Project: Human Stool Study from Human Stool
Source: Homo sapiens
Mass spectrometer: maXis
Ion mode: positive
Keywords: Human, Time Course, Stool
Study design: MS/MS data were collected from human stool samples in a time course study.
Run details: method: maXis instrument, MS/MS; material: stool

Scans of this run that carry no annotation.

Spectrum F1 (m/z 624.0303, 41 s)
m=393.970 h=5
m=413.977 h=4
m=415.976 h=5
m=455.989 h=3
m=475.997 h=5
m=477.990 h=9
m=540.005 h=16
m=558.016 h=3
m=622.029 h=100
m=624.035 h=4

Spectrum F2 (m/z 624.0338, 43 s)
m=289.942 h=2
m=351.962 h=3
m=393.968 h=3
m=413.974 h=2
m=415.974 h=2
m=455.985 h=4
m=475.995 h=5
m=477.991 h=5
m=478.991 h=2
m=540.003 h=15
m=541.007 h=3
m=558.019 h=6
m=622.030 h=100

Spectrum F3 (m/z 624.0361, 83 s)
m=274.931 h=3
m=290.925 h=2
m=292.924 h=2
m=331.954 h=3
m=333.948 h=2
m=393.974 h=3
m=395.964 h=3
m=413.973 h=4
m=455.986 h=3
m=475.991 h=3
m=477.987 h=6
m=540.006 h=15
m=541.013 h=3
m=558.016 h=6
m=622.028 h=100
m=624.040 h=3

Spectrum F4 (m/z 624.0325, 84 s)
m=125.991 h=2
m=248.984 h=2
m=268.926 h=2
m=289.946 h=2
m=331.956 h=4
m=351.959 h=2
m=393.974 h=5
m=413.974 h=3
m=415.970 h=4
m=455.986 h=4
m=475.990 h=6
m=476.994 h=3
m=477.987 h=8
m=540.007 h=17
m=541.006 h=5
m=558.013 h=5
m=622.028 h=100
m=624.031 h=4

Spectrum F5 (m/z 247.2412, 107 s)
m=102.099 h=77
m=115.961 h=100
m=120.083 h=67
m=131.980 h=65
m=140.021 h=79
m=147.014 h=54
m=149.065 h=56
m=149.903 h=78
m=166.114 h=81
m=167.929 h=93
m=172.080 h=63
m=176.990 h=56
m=177.022 h=55
m=184.874 h=53
m=185.212 h=55
m=195.910 h=59
m=203.182 h=56
m=209.055 h=67
m=213.110 h=58
m=216.147 h=63
m=221.079 h=60
m=228.231 h=82

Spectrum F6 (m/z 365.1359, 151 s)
m=105.034 h=11
m=109.106 h=11
m=131.080 h=11
m=134.989 h=12
m=139.035 h=11
m=145.027 h=11
m=152.969 h=11
m=168.031 h=13
m=170.994 h=11
m=179.155 h=12
m=187.117 h=11
m=189.004 h=12
m=223.097 h=16
m=226.159 h=11
m=227.066 h=12
m=256.062 h=11
m=264.923 h=11
m=273.172 h=11
m=277.181 h=11
m=320.330 h=11
m=327.224 h=14
m=365.137 h=100

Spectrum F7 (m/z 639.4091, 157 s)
m=106.049 h=7
m=161.141 h=6
m=186.150 h=7
m=203.024 h=6
m=210.117 h=5
m=275.202 h=6
m=291.248 h=5
m=301.133 h=6
m=303.242 h=6
m=327.228 h=6
m=328.222 h=8
m=337.265 h=9
m=339.286 h=5
m=341.182 h=6
m=344.229 h=6
m=358.947 h=5
m=359.223 h=10
m=360.219 h=8
m=361.271 h=5
m=363.291 h=7
m=365.133 h=10
m=639.407 h=100

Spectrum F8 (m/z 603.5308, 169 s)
m=114.130 h=11
m=133.164 h=12
m=138.055 h=25
m=210.925 h=11
m=265.261 h=18
m=267.111 h=11
m=284.251 h=12
m=301.136 h=22
m=304.265 h=34
m=307.263 h=16
m=311.254 h=15
m=319.261 h=36
m=321.234 h=25
m=321.272 h=12
m=325.238 h=17
m=327.222 h=17
m=334.243 h=18
m=334.333 h=12
m=366.265 h=16
m=557.511 h=12
m=601.519 h=13
m=603.533 h=100

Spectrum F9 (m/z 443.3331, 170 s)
m=126.092 h=7
m=135.118 h=11
m=145.101 h=7
m=147.017 h=9
m=163.115 h=7
m=165.096 h=7
m=171.994 h=7
m=207.031 h=8
m=231.209 h=10
m=257.180 h=7
m=278.002 h=7
m=299.157 h=14
m=301.220 h=7
m=302.039 h=7
m=321.113 h=7
m=327.245 h=8
m=328.233 h=8
m=380.226 h=7
m=381.732 h=7
m=387.204 h=8
m=403.279 h=8
m=443.334 h=100

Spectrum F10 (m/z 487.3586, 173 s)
m=91.057 h=6
m=93.069 h=7
m=106.970 h=8
m=139.016 h=8
m=163.988 h=7
m=165.086 h=6
m=167.038 h=7
m=171.015 h=7
m=201.009 h=7
m=208.099 h=7
m=209.113 h=6
m=279.067 h=6
m=305.183 h=7
m=314.310 h=6
m=352.256 h=6
m=359.173 h=7
m=360.130 h=6
m=367.821 h=7
m=396.222 h=7
m=401.193 h=7
m=484.358 h=8
m=487.360 h=100

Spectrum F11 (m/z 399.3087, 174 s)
m=100.972 h=7
m=109.102 h=12
m=120.978 h=7
m=121.101 h=8
m=135.117 h=8
m=147.118 h=12
m=149.133 h=11
m=151.148 h=8
m=167.936 h=7
m=175.005 h=8
m=177.162 h=8
m=189.008 h=7
m=190.986 h=7
m=199.001 h=8
m=217.196 h=9
m=259.246 h=7
m=293.852 h=7
m=313.134 h=7
m=355.234 h=8
m=379.335 h=7
m=381.196 h=8
m=399.309 h=100

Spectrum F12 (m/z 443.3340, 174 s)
m=103.011 h=9
m=114.089 h=9
m=139.109 h=9
m=157.131 h=10
m=163.112 h=10
m=172.137 h=10
m=189.006 h=15
m=217.080 h=9
m=232.180 h=10
m=243.208 h=10
m=251.137 h=12
m=254.147 h=9
m=256.135 h=10
m=257.192 h=12
m=267.885 h=9
m=281.130 h=10
m=327.218 h=11
m=328.242 h=10
m=355.150 h=13
m=405.337 h=10
m=428.259 h=9
m=443.334 h=100

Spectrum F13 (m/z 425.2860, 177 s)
m=76.029 h=8
m=107.083 h=10
m=116.971 h=8
m=135.977 h=8
m=148.997 h=8
m=157.099 h=8
m=158.999 h=13
m=172.986 h=8
m=177.003 h=8
m=185.009 h=9
m=189.002 h=11
m=194.974 h=8
m=195.010 h=8
m=200.998 h=8
m=204.028 h=8
m=271.164 h=9
m=290.129 h=8
m=299.150 h=8
m=303.792 h=8
m=324.326 h=11
m=328.726 h=9
m=425.286 h=100

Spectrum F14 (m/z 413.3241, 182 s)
m=137.171 h=10
m=139.110 h=11
m=143.024 h=12
m=144.997 h=10
m=169.063 h=10
m=172.035 h=9
m=176.987 h=10
m=187.124 h=12
m=267.013 h=10
m=275.271 h=10
m=291.268 h=12
m=293.116 h=9
m=296.163 h=9
m=301.234 h=13
m=313.289 h=12
m=348.079 h=9
m=367.331 h=14
m=371.163 h=13
m=410.466 h=12
m=411.375 h=16
m=411.478 h=12
m=413.322 h=100

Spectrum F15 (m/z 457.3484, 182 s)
m=149.138 h=10
m=157.980 h=9
m=204.974 h=10
m=210.091 h=10
m=215.152 h=9
m=220.107 h=11
m=226.042 h=10
m=230.037 h=11
m=247.977 h=10
m=255.124 h=10
m=269.113 h=11
m=291.197 h=10
m=301.144 h=10
m=310.144 h=10
m=321.244 h=9
m=335.169 h=10
m=345.033 h=10
m=361.051 h=10
m=367.078 h=10
m=425.454 h=12
m=455.334 h=11
m=457.352 h=100

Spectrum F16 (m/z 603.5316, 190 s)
m=123.079 h=5
m=135.120 h=5
m=138.052 h=5
m=154.045 h=5
m=158.967 h=5
m=198.997 h=5
m=220.087 h=5
m=244.910 h=4
m=247.211 h=6
m=270.102 h=5
m=304.978 h=5
m=307.263 h=5
m=319.260 h=7
m=320.268 h=5
m=327.228 h=7
m=352.261 h=5
m=367.017 h=5
m=367.284 h=4
m=385.173 h=6
m=409.715 h=5
m=429.338 h=5
m=603.528 h=100

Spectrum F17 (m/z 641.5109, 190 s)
m=125.087 h=9
m=149.135 h=12
m=168.064 h=9
m=173.017 h=11
m=236.036 h=9
m=265.243 h=10
m=281.053 h=9
m=298.985 h=10
m=305.249 h=10
m=311.315 h=9
m=314.804 h=9
m=318.025 h=11
m=343.234 h=10
m=359.254 h=10
m=366.287 h=9
m=485.168 h=9
m=503.936 h=9
m=517.380 h=9
m=575.212 h=10
m=615.427 h=10
m=626.622 h=10
m=641.511 h=100

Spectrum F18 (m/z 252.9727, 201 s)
m=73.902 h=16
m=98.962 h=24
m=108.959 h=18
m=115.963 h=52
m=116.965 h=15
m=117.961 h=100
m=118.981 h=16
m=119.957 h=38
m=123.037 h=15
m=126.969 h=17
m=142.998 h=27
m=170.997 h=19
m=171.866 h=15
m=173.069 h=18
m=189.884 h=16
m=191.869 h=18
m=199.870 h=28
m=200.868 h=15
m=203.882 h=21
m=208.884 h=16
m=223.075 h=16
m=227.950 h=15

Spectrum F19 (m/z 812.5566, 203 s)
m=111.119 h=12
m=146.064 h=11
m=147.074 h=9
m=184.075 h=73
m=201.777 h=10
m=271.158 h=10
m=301.272 h=10
m=326.303 h=27
m=327.306 h=10
m=330.245 h=9
m=448.754 h=10
m=478.079 h=10
m=510.579 h=9
m=552.535 h=100
m=553.537 h=56
m=554.537 h=20
m=555.569 h=10
m=568.973 h=9
m=588.820 h=9
m=622.086 h=11
m=668.876 h=10
m=804.306 h=10

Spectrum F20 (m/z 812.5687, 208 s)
m=120.079 h=12
m=158.961 h=15
m=184.073 h=100
m=190.904 h=12
m=261.977 h=13
m=268.266 h=13
m=326.324 h=14
m=360.082 h=11
m=391.137 h=14
m=420.659 h=12
m=473.064 h=13
m=552.531 h=95
m=552.640 h=11
m=553.532 h=35
m=553.634 h=12
m=554.532 h=21
m=555.621 h=11
m=583.652 h=11
m=587.134 h=15
m=670.618 h=11
m=702.401 h=12
m=810.594 h=11

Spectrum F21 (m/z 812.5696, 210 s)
m=125.007 h=9
m=145.059 h=9
m=146.988 h=9
m=184.073 h=100
m=236.094 h=10
m=278.287 h=9
m=299.254 h=15
m=313.289 h=10
m=326.301 h=18
m=327.305 h=12
m=371.329 h=10
m=413.300 h=10
m=479.536 h=10
m=530.346 h=10
m=536.042 h=9
m=552.537 h=65
m=553.533 h=43
m=554.536 h=13
m=573.735 h=9
m=587.120 h=8
m=676.556 h=12
m=767.256 h=9

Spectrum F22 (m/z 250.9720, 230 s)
m=90.907 h=10
m=109.092 h=11
m=113.963 h=38
m=115.961 h=100
m=116.001 h=10
m=117.962 h=22
m=130.968 h=10
m=133.969 h=43
m=139.121 h=13
m=152.988 h=12
m=164.109 h=11
m=166.920 h=12
m=185.874 h=10
m=185.930 h=11
m=187.998 h=11
m=191.941 h=12
m=192.029 h=13
m=195.076 h=11
m=203.942 h=11
m=212.866 h=11
m=213.859 h=11
m=245.925 h=11

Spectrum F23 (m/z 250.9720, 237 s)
m=97.996 h=5
m=100.083 h=5
m=108.963 h=5
m=113.964 h=7
m=115.960 h=100
m=117.960 h=19
m=133.970 h=17
m=135.116 h=6
m=163.024 h=5
m=167.914 h=5
m=173.093 h=5
m=183.935 h=5
m=185.929 h=6
m=188.880 h=5
m=189.066 h=5
m=203.883 h=7
m=204.877 h=7
m=207.137 h=6
m=210.957 h=6
m=220.884 h=7
m=225.102 h=6
m=249.221 h=6

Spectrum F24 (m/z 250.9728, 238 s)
m=97.992 h=7
m=98.972 h=8
m=99.987 h=12
m=105.067 h=7
m=111.967 h=8
m=113.966 h=11
m=115.960 h=100
m=132.957 h=7
m=133.971 h=41
m=134.970 h=7
m=137.989 h=9
m=147.017 h=8
m=154.996 h=7
m=157.017 h=8
m=157.980 h=8
m=174.899 h=7
m=178.974 h=7
m=211.916 h=8
m=221.123 h=9
m=229.998 h=7
m=233.931 h=9
m=245.969 h=8

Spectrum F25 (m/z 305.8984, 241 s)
m=129.879 h=21
m=172.863 h=45
m=173.872 h=28
m=175.875 h=11
m=180.888 h=12
m=185.889 h=15
m=189.870 h=17
m=190.872 h=100
m=191.877 h=15
m=200.867 h=27
m=202.872 h=20
m=208.883 h=41
m=213.885 h=15
m=215.905 h=23
m=217.863 h=21
m=218.867 h=19
m=220.902 h=20
m=226.894 h=24
m=235.868 h=15
m=245.872 h=18
m=253.883 h=18
m=254.886 h=24

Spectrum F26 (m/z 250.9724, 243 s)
m=86.091 h=6
m=113.965 h=13
m=114.966 h=6
m=115.960 h=100
m=116.960 h=16
m=117.961 h=14
m=133.970 h=33
m=136.076 h=7
m=151.983 h=6
m=152.949 h=6
m=157.059 h=6
m=163.028 h=7
m=174.007 h=6
m=185.931 h=8
m=189.874 h=7
m=192.068 h=6
m=198.935 h=6
m=206.978 h=8
m=212.889 h=6
m=217.890 h=11
m=222.841 h=6
m=227.959 h=8

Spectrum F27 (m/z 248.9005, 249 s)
m=55.963 h=8
m=97.991 h=12
m=113.964 h=18
m=115.960 h=100
m=130.996 h=8
m=133.065 h=7
m=133.970 h=48
m=137.101 h=8
m=139.988 h=7
m=144.872 h=7
m=156.887 h=13
m=167.917 h=12
m=169.920 h=9
m=174.900 h=7
m=183.943 h=8
m=185.933 h=8
m=186.921 h=8
m=192.895 h=8
m=201.946 h=8
m=202.885 h=7
m=203.874 h=8
m=204.843 h=9

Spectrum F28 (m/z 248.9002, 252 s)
m=97.995 h=9
m=107.063 h=9
m=113.965 h=28
m=114.960 h=13
m=115.960 h=100
m=116.963 h=8
m=124.091 h=8
m=125.094 h=11
m=129.064 h=10
m=129.886 h=8
m=130.982 h=9
m=133.970 h=29
m=137.966 h=15
m=153.976 h=8
m=155.055 h=8
m=156.896 h=8
m=167.858 h=10
m=174.902 h=12
m=188.995 h=12
m=190.100 h=8
m=227.956 h=11
m=244.826 h=8

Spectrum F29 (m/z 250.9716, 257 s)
m=97.974 h=7
m=97.994 h=13
m=113.964 h=28
m=115.960 h=100
m=117.961 h=11
m=133.970 h=28
m=158.930 h=6
m=161.894 h=7
m=164.917 h=6
m=167.922 h=7
m=168.933 h=7
m=170.952 h=7
m=174.898 h=6
m=175.907 h=6
m=177.916 h=7
m=182.936 h=7
m=190.959 h=7
m=191.052 h=6
m=198.170 h=6
m=202.978 h=7
m=206.182 h=9
m=219.886 h=6

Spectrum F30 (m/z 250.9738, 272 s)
m=90.947 h=11
m=97.994 h=10
m=113.965 h=16
m=115.960 h=100
m=116.008 h=11
m=118.010 h=11
m=133.971 h=29
m=134.979 h=15
m=151.981 h=12
m=155.045 h=11
m=156.897 h=12
m=158.950 h=12
m=169.019 h=12
m=177.914 h=21
m=177.935 h=14
m=181.870 h=12
m=182.058 h=11
m=191.184 h=11
m=198.921 h=14
m=219.874 h=12
m=225.021 h=12
m=227.062 h=12

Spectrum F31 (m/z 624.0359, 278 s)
m=331.953 h=3
m=351.960 h=2
m=352.955 h=2
m=393.969 h=4
m=413.979 h=3
m=415.973 h=2
m=455.988 h=6
m=475.992 h=5
m=477.986 h=9
m=540.005 h=15
m=541.009 h=3
m=558.015 h=3
m=622.028 h=100
m=624.037 h=4

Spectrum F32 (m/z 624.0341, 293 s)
m=289.942 h=3
m=290.932 h=2
m=353.959 h=2
m=393.969 h=4
m=413.976 h=4
m=415.970 h=3
m=455.986 h=5
m=457.983 h=2
m=475.996 h=3
m=477.986 h=7
m=540.007 h=12
m=541.006 h=2
m=558.016 h=7
m=622.028 h=100
m=624.029 h=5

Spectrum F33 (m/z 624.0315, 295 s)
m=289.942 h=3
m=331.952 h=3
m=333.948 h=3
m=351.959 h=3
m=393.968 h=5
m=413.976 h=3
m=415.971 h=4
m=455.989 h=5
m=475.996 h=5
m=477.982 h=7
m=540.006 h=12
m=541.013 h=2
m=558.015 h=6
m=622.029 h=100
m=624.036 h=4

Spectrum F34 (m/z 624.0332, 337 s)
m=287.949 h=4
m=331.953 h=3
m=371.969 h=2
m=393.970 h=6
m=413.974 h=4
m=415.968 h=2
m=455.984 h=4
m=457.979 h=2
m=475.991 h=3
m=477.988 h=5
m=540.007 h=11
m=558.016 h=5
m=622.029 h=100
m=624.034 h=5

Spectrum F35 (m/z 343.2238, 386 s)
m=44.993 h=11
m=128.882 h=13
m=167.009 h=9
m=169.125 h=9
m=176.953 h=9
m=180.071 h=9
m=180.875 h=11
m=180.899 h=13
m=185.156 h=9
m=199.117 h=10
m=220.158 h=9
m=233.879 h=9
m=234.865 h=10
m=240.232 h=9
m=263.194 h=10
m=297.201 h=9
m=299.350 h=12
m=302.152 h=10
m=325.218 h=10
m=339.221 h=10
m=341.198 h=22
m=343.223 h=100

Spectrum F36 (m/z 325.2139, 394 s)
m=105.067 h=10
m=117.072 h=11
m=125.969 h=11
m=135.123 h=10
m=140.084 h=12
m=144.999 h=10
m=149.025 h=24
m=158.992 h=11
m=159.141 h=10
m=182.998 h=10
m=184.216 h=10
m=188.009 h=10
m=191.143 h=11
m=202.868 h=16
m=215.894 h=11
m=230.894 h=10
m=233.893 h=11
m=251.906 h=10
m=282.317 h=10
m=287.272 h=12
m=323.193 h=18
m=325.214 h=100

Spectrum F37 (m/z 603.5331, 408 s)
m=124.005 h=7
m=139.086 h=7
m=159.119 h=8
m=171.955 h=8
m=225.033 h=8
m=253.128 h=9
m=260.111 h=9
m=291.227 h=8
m=293.219 h=8
m=301.137 h=16
m=305.249 h=8
m=315.164 h=7
m=319.259 h=19
m=320.261 h=9
m=322.249 h=7
m=327.227 h=8
m=352.246 h=8
m=357.300 h=8
m=359.264 h=8
m=366.256 h=11
m=558.379 h=8
m=603.534 h=100

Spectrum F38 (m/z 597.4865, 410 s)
m=80.018 h=10
m=107.085 h=9
m=111.082 h=19
m=136.120 h=9
m=150.028 h=10
m=167.139 h=11
m=213.049 h=11
m=227.206 h=9
m=247.243 h=16
m=248.918 h=22
m=265.254 h=20
m=301.215 h=14
m=327.224 h=16
m=351.252 h=10
m=371.697 h=10
m=375.031 h=9
m=521.217 h=14
m=527.133 h=10
m=549.779 h=10
m=595.340 h=13
m=595.380 h=26
m=597.486 h=100

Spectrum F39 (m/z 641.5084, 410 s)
m=184.078 h=12
m=237.220 h=14
m=289.141 h=13
m=291.170 h=13
m=293.842 h=13
m=299.271 h=12
m=303.231 h=12
m=305.239 h=11
m=315.196 h=26
m=316.287 h=13
m=327.238 h=15
m=337.167 h=12
m=337.266 h=15
m=343.227 h=12
m=345.240 h=14
m=351.266 h=20
m=398.745 h=12
m=498.019 h=12
m=504.030 h=12
m=517.177 h=13
m=639.012 h=11
m=641.513 h=100

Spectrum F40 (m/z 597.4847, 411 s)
m=105.114 h=14
m=162.109 h=15
m=162.909 h=15
m=185.072 h=14
m=199.163 h=18
m=213.110 h=13
m=225.108 h=16
m=245.240 h=15
m=247.237 h=25
m=257.119 h=16
m=285.106 h=14
m=289.960 h=13
m=293.164 h=17
m=293.197 h=15
m=301.212 h=35
m=302.217 h=13
m=319.262 h=32
m=330.267 h=13
m=517.389 h=16
m=589.926 h=17
m=595.496 h=20
m=597.488 h=100

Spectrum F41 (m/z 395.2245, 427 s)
m=115.967 h=26
m=118.978 h=24
m=153.021 h=28
m=155.034 h=29
m=156.982 h=30
m=157.017 h=26
m=158.995 h=30
m=167.037 h=24
m=170.996 h=51
m=173.009 h=52
m=174.990 h=100
m=176.987 h=38
m=184.985 h=33
m=185.011 h=46
m=189.006 h=87
m=199.027 h=30
m=211.098 h=23
m=227.060 h=24
m=313.166 h=24
m=331.175 h=32
m=333.177 h=23
m=349.189 h=33

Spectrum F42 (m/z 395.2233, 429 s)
m=131.000 h=24
m=142.999 h=32
m=153.021 h=42
m=156.981 h=31
m=158.996 h=98
m=160.990 h=30
m=167.038 h=23
m=169.033 h=24
m=170.996 h=50
m=173.010 h=60
m=174.990 h=100
m=175.999 h=24
m=176.989 h=27
m=181.054 h=30
m=184.986 h=78
m=185.008 h=42
m=189.005 h=46
m=199.001 h=35
m=199.027 h=27
m=313.168 h=43
m=331.175 h=38
m=349.190 h=24

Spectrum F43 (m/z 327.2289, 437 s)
m=98.962 h=13
m=115.964 h=17
m=124.089 h=12
m=172.829 h=12
m=192.875 h=13
m=202.865 h=16
m=210.888 h=21
m=211.891 h=20
m=215.891 h=23
m=217.884 h=26
m=220.867 h=27
m=222.874 h=13
m=228.891 h=16
m=232.864 h=15
m=233.904 h=30
m=234.907 h=32
m=238.878 h=20
m=240.873 h=20
m=243.886 h=13
m=245.889 h=12
m=251.912 h=17
m=327.231 h=100

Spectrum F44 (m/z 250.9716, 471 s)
m=111.972 h=8
m=113.985 h=8
m=114.961 h=14
m=115.961 h=100
m=116.972 h=10
m=117.959 h=19
m=133.972 h=40
m=149.913 h=10
m=153.990 h=8
m=155.001 h=9
m=161.949 h=8
m=167.918 h=12
m=177.925 h=8
m=185.931 h=8
m=188.973 h=9
m=192.945 h=10
m=195.046 h=9
m=198.921 h=8
m=203.877 h=9
m=205.932 h=9
m=208.989 h=8
m=220.872 h=8

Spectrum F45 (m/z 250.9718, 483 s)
m=97.997 h=5
m=113.963 h=16
m=114.965 h=9
m=115.960 h=100
m=116.958 h=7
m=117.962 h=8
m=118.008 h=6
m=132.978 h=6
m=133.971 h=16
m=134.970 h=8
m=146.964 h=6
m=151.091 h=5
m=152.943 h=8
m=160.906 h=6
m=163.911 h=5
m=164.922 h=5
m=170.952 h=5
m=185.931 h=7
m=189.908 h=5
m=200.874 h=5
m=203.955 h=6
m=227.104 h=6

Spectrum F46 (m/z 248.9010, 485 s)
m=113.966 h=27
m=113.987 h=8
m=115.960 h=100
m=115.993 h=7
m=124.089 h=8
m=131.093 h=8
m=133.970 h=60
m=141.949 h=7
m=148.092 h=9
m=151.978 h=7
m=156.892 h=8
m=156.994 h=7
m=158.012 h=7
m=177.912 h=7
m=183.922 h=7
m=185.927 h=10
m=189.049 h=7
m=192.964 h=7
m=194.949 h=7
m=214.913 h=7
m=228.953 h=9
m=246.858 h=7

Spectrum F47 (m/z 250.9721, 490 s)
m=92.945 h=5
m=97.993 h=10
m=99.987 h=7
m=113.964 h=9
m=115.960 h=100
m=116.961 h=10
m=118.005 h=5
m=132.902 h=9
m=133.971 h=25
m=137.963 h=5
m=149.959 h=6
m=152.944 h=6
m=156.887 h=8
m=160.901 h=6
m=162.091 h=6
m=167.912 h=5
m=199.114 h=6
m=203.935 h=5
m=205.989 h=5
m=212.232 h=5
m=225.869 h=6
m=227.959 h=5

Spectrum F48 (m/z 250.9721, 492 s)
m=97.992 h=6
m=100.000 h=7
m=113.964 h=10
m=115.960 h=100
m=116.965 h=6
m=117.963 h=12
m=133.969 h=38
m=149.806 h=5
m=153.899 h=6
m=157.084 h=7
m=158.925 h=7
m=160.055 h=5
m=161.138 h=5
m=170.963 h=6
m=174.902 h=7
m=174.936 h=6
m=177.051 h=7
m=178.926 h=6
m=200.987 h=6
m=212.933 h=7
m=223.117 h=5
m=224.952 h=7

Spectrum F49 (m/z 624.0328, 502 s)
m=289.940 h=3
m=290.931 h=3
m=329.958 h=3
m=353.953 h=3
m=393.970 h=5
m=413.974 h=3
m=455.982 h=3
m=457.980 h=2
m=475.993 h=3
m=477.991 h=6
m=478.995 h=2
m=540.005 h=16
m=541.011 h=2
m=558.018 h=5
m=622.029 h=100
m=624.037 h=4

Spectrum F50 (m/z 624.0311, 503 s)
m=267.945 h=3
m=269.937 h=3
m=331.957 h=3
m=393.970 h=4
m=413.977 h=6
m=415.970 h=4
m=455.987 h=3
m=457.978 h=3
m=475.996 h=5
m=476.989 h=2
m=477.989 h=8
m=540.007 h=14
m=541.011 h=4
m=558.017 h=9
m=559.017 h=3
m=622.028 h=100
m=624.034 h=2

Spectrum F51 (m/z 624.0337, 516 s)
m=289.936 h=2
m=351.960 h=3
m=353.951 h=2
m=393.969 h=4
m=413.973 h=3
m=415.973 h=4
m=475.993 h=4
m=477.988 h=5
m=540.005 h=14
m=558.014 h=4
m=622.028 h=100
m=624.033 h=2

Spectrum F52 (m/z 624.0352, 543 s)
m=247.933 h=3
m=289.941 h=2
m=331.953 h=3
m=350.950 h=2
m=351.960 h=2
m=393.971 h=7
m=413.980 h=6
m=455.987 h=4
m=475.987 h=5
m=477.989 h=9
m=540.008 h=13
m=541.007 h=2
m=558.013 h=7
m=622.028 h=100
m=624.028 h=4

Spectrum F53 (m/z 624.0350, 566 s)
m=125.991 h=3
m=393.970 h=5
m=413.975 h=2
m=415.969 h=3
m=455.984 h=6
m=456.983 h=2
m=475.992 h=5
m=476.999 h=2
m=477.989 h=5
m=478.980 h=3
m=540.006 h=14
m=558.015 h=5
m=622.029 h=100
m=624.026 h=2

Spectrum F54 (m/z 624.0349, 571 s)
m=206.977 h=5
m=285.965 h=3
m=289.947 h=2
m=291.932 h=2
m=331.950 h=3
m=333.950 h=3
m=371.967 h=2
m=373.961 h=2
m=391.973 h=2
m=393.969 h=4
m=411.979 h=2
m=413.976 h=4
m=415.974 h=4
m=455.981 h=5
m=457.991 h=3
m=475.995 h=3
m=477.986 h=7
m=478.987 h=2
m=540.005 h=24
m=558.018 h=7
m=622.029 h=100
m=624.031 h=6

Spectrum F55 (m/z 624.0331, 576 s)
m=289.944 h=3
m=290.931 h=3
m=331.945 h=3
m=373.957 h=2
m=393.970 h=6
m=395.971 h=2
m=413.976 h=3
m=456.982 h=2
m=475.993 h=3
m=476.980 h=2
m=477.990 h=8
m=540.003 h=12
m=558.017 h=8
m=622.029 h=100
m=622.115 h=6
m=624.037 h=4

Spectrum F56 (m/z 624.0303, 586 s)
m=247.935 h=2
m=329.960 h=3
m=331.956 h=2
m=351.952 h=3
m=393.963 h=4
m=413.975 h=3
m=415.970 h=4
m=455.990 h=4
m=475.993 h=5
m=477.990 h=7
m=540.009 h=13
m=541.011 h=2
m=558.017 h=8
m=622.031 h=100
m=622.148 h=5
m=624.029 h=4

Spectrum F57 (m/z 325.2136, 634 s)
m=69.918 h=10
m=105.077 h=10
m=114.125 h=9
m=121.106 h=10
m=125.058 h=11
m=126.968 h=13
m=129.969 h=9
m=149.020 h=12
m=149.101 h=11
m=159.081 h=19
m=167.015 h=10
m=171.116 h=9
m=197.095 h=10
m=200.992 h=9
m=217.160 h=10
m=233.897 h=10
m=240.882 h=10
m=246.165 h=10
m=256.896 h=9
m=286.181 h=10
m=310.225 h=12
m=325.214 h=100

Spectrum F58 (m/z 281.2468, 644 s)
m=97.065 h=8
m=97.104 h=11
m=109.105 h=10
m=118.977 h=8
m=121.029 h=19
m=128.064 h=9
m=135.114 h=9
m=135.134 h=8
m=137.132 h=8
m=139.114 h=9
m=149.023 h=100
m=150.026 h=22
m=153.131 h=9
m=154.128 h=8
m=172.090 h=10
m=172.121 h=9
m=175.157 h=15
m=181.150 h=9
m=190.882 h=8
m=197.980 h=10
m=230.903 h=8
m=245.225 h=8

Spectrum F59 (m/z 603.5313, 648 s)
m=145.068 h=10
m=223.087 h=8
m=225.898 h=9
m=247.202 h=20
m=249.174 h=9
m=253.220 h=9
m=255.931 h=9
m=267.182 h=11
m=298.244 h=8
m=301.196 h=12
m=304.255 h=14
m=307.233 h=9
m=319.259 h=24
m=321.235 h=10
m=327.226 h=64
m=328.235 h=13
m=342.273 h=8
m=348.252 h=17
m=497.326 h=10
m=518.184 h=10
m=531.669 h=9
m=603.528 h=100

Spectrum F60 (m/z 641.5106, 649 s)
m=154.131 h=11
m=181.126 h=11
m=226.111 h=12
m=245.224 h=12
m=270.153 h=16
m=306.243 h=12
m=315.186 h=17
m=315.235 h=13
m=316.194 h=11
m=317.241 h=11
m=343.230 h=19
m=344.230 h=11
m=351.240 h=13
m=359.243 h=12
m=364.329 h=11
m=413.893 h=12
m=415.253 h=14
m=453.211 h=12
m=485.046 h=11
m=613.395 h=14
m=638.296 h=13
m=641.511 h=100

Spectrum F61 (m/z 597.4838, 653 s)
m=113.076 h=17
m=133.087 h=16
m=180.100 h=15
m=196.141 h=15
m=223.247 h=17
m=226.012 h=14
m=265.297 h=19
m=279.097 h=14
m=286.296 h=19
m=297.108 h=14
m=297.286 h=14
m=301.150 h=14
m=301.212 h=28
m=302.228 h=26
m=319.257 h=22
m=325.204 h=17
m=341.021 h=15
m=357.149 h=20
m=383.901 h=16
m=555.372 h=14
m=595.372 h=21
m=597.481 h=100

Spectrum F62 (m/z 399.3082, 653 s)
m=107.089 h=14
m=155.149 h=14
m=161.052 h=13
m=173.014 h=12
m=173.019 h=12
m=173.132 h=12
m=179.040 h=13
m=190.009 h=13
m=191.002 h=17
m=200.103 h=12
m=200.991 h=12
m=231.018 h=15
m=252.199 h=12
m=267.937 h=12
m=268.252 h=13
m=283.266 h=12
m=284.107 h=13
m=321.333 h=14
m=322.143 h=12
m=338.348 h=12
m=374.238 h=14
m=399.309 h=100

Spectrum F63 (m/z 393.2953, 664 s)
m=106.074 h=8
m=115.986 h=9
m=131.001 h=9
m=131.859 h=9
m=131.982 h=9
m=143.002 h=9
m=149.024 h=100
m=149.051 h=10
m=150.027 h=11
m=158.992 h=8
m=173.008 h=9
m=177.009 h=8
m=184.074 h=11
m=184.985 h=11
m=189.004 h=18
m=199.001 h=10
m=199.026 h=8
m=205.031 h=9
m=313.163 h=11
m=314.175 h=8
m=325.114 h=9
m=331.173 h=19
